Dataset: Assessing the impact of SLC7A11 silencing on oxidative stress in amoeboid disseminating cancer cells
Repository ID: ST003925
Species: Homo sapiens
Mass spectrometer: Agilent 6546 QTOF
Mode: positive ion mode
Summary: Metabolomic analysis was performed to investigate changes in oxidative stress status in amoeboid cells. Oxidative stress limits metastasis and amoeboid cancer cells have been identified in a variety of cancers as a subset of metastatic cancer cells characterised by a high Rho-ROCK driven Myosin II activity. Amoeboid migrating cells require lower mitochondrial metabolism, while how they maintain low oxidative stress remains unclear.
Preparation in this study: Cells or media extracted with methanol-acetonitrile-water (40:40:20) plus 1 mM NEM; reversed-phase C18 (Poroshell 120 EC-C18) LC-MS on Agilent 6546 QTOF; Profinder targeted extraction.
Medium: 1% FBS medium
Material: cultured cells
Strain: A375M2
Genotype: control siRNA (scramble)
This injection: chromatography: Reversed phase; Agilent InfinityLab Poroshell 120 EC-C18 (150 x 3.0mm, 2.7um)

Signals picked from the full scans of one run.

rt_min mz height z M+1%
3.04 244.869 6.4e3 - -
3.04 426.828 5.6e3 - -
3.06 364.827 4.6e3 - -
3.17 780.441 4.8e3 - -
3.19 206.055 6.9e3 - -
3.19 256.819 6.2e3 - -
3.21 191.040 1.9e4 1 9
3.21 180.903 7.5e3 - -
3.21 338.050 7.5e3 - -
3.22 296.065 2.1e4 1 16
3.22 515.211 2.1e4 - -
3.22 441.175 7.7e3 - -
3.24 164.029 1.2e4 - -
3.24 240.098 4.9e3 - -
3.27 125.007 8.6e3 - -
3.27 130.049 6.1e3 - -
3.27 546.961 5.9e3 - -
3.27 205.067 5.6e3 - -
3.29 333.964 1.8e4 - -
3.29 405.022 1.4e4 1 13
3.29 383.040 1.2e4 - -
3.29 102.055 8.3e3 - -
3.29 170.042 7.8e3 - -
3.29 524.980 7.4e3 - -
3.29 475.904 6.0e3 - -
3.29 596.038 6.0e3 - -
3.31 271.964 1.5e4 1 9
3.31 355.946 1.4e4 - -
3.31 185.076 9.9e3 - -
3.31 229.979 6.3e3 - -
3.31 100.075 4.7e3 - -
3.32 142.948 9.7e3 - -
3.32 246.180 8.2e3 - -
3.32 140.068 8.0e3 - -
3.32 399.143 6.4e3 1 19
3.37 674.032 2.2e4 1 21
3.37 630.068 1.9e4 1 26
3.37 119.060 1.6e4 1 11
3.37 125.047 1.3e4 - -
3.37 110.060 1.1e4 - -
3.37 204.086 1.0e4 - -
3.37 793.990 8.8e3 - -
3.37 138.081 6.0e3 - -
3.37 731.989 5.0e3 - -
3.39 426.990 1.7e4 1 14
3.39 108.044 7.1e3 - -
3.39 109.076 5.9e3 - -
3.41 274.091 1.0e4 - -
3.42 314.084 2.0e4 1 20
3.42 292.101 1.0e4 - -
3.42 474.034 7.8e3 - -
3.42 144.101 7.4e3 - -
3.42 370.050 7.1e3 - -
3.42 412.034 6.6e3 - -
3.42 244.078 4.5e3 - -
3.44 362.875 4.6e3 - -
3.46 113.029 2.4e4 - -
3.46 258.120 1.5e4 - -
3.46 332.107 5.8e3 - -
3.46 365.104 5.3e3 - -
3.46 123.068 4.8e3 - -
3.47 129.065 1.0e4 - -
3.47 126.037 5.6e3 - -
3.47 892.286 4.8e3 1 46
3.49 715.887 1.1e4 - -
3.49 693.905 1.0e4 - -
3.49 1080.938 9.5e3 1 30
3.49 727.928 8.9e3 - -
3.49 280.898 8.3e3 - -
3.49 1036.974 7.2e3 - -
3.49 671.923 6.9e3 - -
3.49 302.880 6.6e3 - -
3.49 1124.905 6.4e3 - -
3.49 394.929 5.8e3 - -
3.49 793.874 5.6e3 - -
3.49 376.919 4.7e3 - -
3.51 567.933 1.9e4 1 18
3.51 545.949 1.5e4 1 21
3.51 115.050 1.4e4 - -
3.51 589.916 1.4e4 - -
3.51 1058.958 1.0e4 1 48
3.51 705.017 9.0e3 - -
3.51 749.910 9.0e3 - -
3.51 771.891 8.3e3 - -
3.51 1102.920 7.8e3 - -
3.51 416.911 7.7e3 - -
3.51 653.886 7.4e3 - -
3.51 1080.955 5.3e3 - -
3.51 617.908 4.5e3 - -
3.52 263.145 1.4e4 - -
3.52 683.033 1.1e4 - -
3.52 661.052 9.3e3 - -
3.52 176.040 8.8e3 - -
3.52 170.032 7.4e3 - -
3.52 611.903 5.0e3 - -
3.52 687.890 4.6e3 - -
3.54 116.070 1.5e4 - -
3.54 685.279 5.5e3 1 53
3.56 335.094 2.3e4 1 16
3.56 568.183 1.3e4 1 25
